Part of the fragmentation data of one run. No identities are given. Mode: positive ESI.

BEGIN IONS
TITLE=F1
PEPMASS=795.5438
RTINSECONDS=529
425.213 2
795.542 100
END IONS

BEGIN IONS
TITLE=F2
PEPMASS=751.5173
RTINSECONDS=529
751.517 100
751.702 1
END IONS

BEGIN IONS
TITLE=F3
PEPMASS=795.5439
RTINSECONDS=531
795.542 100
796.005 2
END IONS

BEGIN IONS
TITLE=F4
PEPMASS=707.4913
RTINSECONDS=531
707.491 100
END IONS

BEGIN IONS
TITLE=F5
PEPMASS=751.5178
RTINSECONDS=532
711.956 1
751.516 100
END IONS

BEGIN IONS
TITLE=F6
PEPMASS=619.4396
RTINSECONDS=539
540.009 1
619.438 100
END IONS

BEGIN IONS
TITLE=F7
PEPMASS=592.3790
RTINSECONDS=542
133.086 4
188.106 4
589.431 4
589.866 3
592.379 100
END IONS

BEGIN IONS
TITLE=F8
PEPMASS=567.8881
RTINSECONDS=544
133.084 96
177.113 73
199.094 65
221.135 70
333.186 100
END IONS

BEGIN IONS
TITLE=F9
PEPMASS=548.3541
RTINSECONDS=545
133.086 3
144.077 3
166.090 3
177.111 4
333.193 3
377.208 3
545.841 2
548.353 100
END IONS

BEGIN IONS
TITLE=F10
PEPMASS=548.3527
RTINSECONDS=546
133.086 3
177.114 3
545.844 4
546.412 5
548.352 100
END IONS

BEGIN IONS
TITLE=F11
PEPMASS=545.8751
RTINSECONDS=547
133.087 85
166.090 69
333.188 100
END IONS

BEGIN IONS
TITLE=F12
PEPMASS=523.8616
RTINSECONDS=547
133.085 64
144.078 91
166.091 50
177.114 100
333.190 62
377.217 46
END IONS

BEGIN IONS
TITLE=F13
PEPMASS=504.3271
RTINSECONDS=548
133.086 3
144.079 4
166.089 2
177.114 3
377.212 4
439.211 2
501.374 2
501.821 3
502.317 3
504.327 100
END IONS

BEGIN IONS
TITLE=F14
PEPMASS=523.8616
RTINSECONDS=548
133.085 94
144.079 100
166.089 57
177.113 80
333.192 79
377.215 78
END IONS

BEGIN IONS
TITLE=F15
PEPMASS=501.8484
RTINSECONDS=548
133.086 100
144.077 67
166.090 33
177.112 57
333.191 39
359.243 32
377.216 52
415.177 32
421.194 45
END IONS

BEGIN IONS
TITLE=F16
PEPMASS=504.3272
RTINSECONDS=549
133.087 4
144.077 2
177.114 3
289.163 2
333.188 2
421.187 3
440.209 2
501.323 2
501.371 2
504.326 100
END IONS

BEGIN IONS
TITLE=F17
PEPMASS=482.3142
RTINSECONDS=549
133.085 5
144.077 4
162.992 7
164.984 4
333.189 4
457.313 4
479.307 6
480.303 5
482.313 100
END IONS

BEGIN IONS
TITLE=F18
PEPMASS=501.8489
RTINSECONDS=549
133.087 40
144.078 62
166.090 61
177.112 69
359.248 39
377.211 51
421.191 100
422.203 36
439.210 48
481.257 32
END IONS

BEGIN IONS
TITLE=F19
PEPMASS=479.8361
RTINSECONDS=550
133.087 53
144.076 60
162.989 82
166.093 51
177.112 100
188.105 66
289.164 46
END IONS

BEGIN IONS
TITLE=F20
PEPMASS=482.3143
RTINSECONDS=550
160.979 2
162.970 2
162.992 5
177.112 4
289.161 3
375.213 2
377.213 3
421.237 3
479.810 5
482.314 100
END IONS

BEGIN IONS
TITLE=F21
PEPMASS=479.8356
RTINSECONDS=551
133.087 67
144.079 44
162.989 100
166.088 58
177.112 98
180.995 45
333.191 63
377.215 46
421.236 38
457.309 43
END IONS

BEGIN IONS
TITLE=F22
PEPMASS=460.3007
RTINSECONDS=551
253.182 7
271.192 10
289.205 7
311.295 14
315.221 9
359.248 10
421.190 8
439.207 6
457.291 6
460.300 100
END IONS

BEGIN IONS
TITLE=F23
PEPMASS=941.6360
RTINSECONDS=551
941.637 100
END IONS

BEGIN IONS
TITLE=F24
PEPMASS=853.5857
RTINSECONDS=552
808.000 3
853.582 100
END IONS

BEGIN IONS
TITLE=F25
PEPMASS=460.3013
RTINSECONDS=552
177.111 5
311.293 14
312.300 7
333.187 4
339.323 5
341.236 7
359.243 6
439.200 5
457.792 4
460.300 100
END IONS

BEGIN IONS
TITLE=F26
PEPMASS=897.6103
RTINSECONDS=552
427.209 2
897.610 100
END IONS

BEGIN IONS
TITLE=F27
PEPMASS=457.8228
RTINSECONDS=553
144.077 36
166.089 25
177.111 19
311.294 100
312.300 21
333.189 18
339.329 23
352.357 53
353.359 47
END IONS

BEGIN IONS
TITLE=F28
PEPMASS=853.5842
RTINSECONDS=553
807.991 4
853.583 100
END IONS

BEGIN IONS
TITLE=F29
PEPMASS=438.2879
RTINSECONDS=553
133.085 14
438.286 100
END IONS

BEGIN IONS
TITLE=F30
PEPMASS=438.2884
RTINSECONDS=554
133.085 11
233.074 9
438.287 100
END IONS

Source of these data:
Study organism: Homo sapiens
MS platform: maXis
Material: child mattress dust
Health: no asthma
Dataset: Mattress Dust
Keywords: asthma
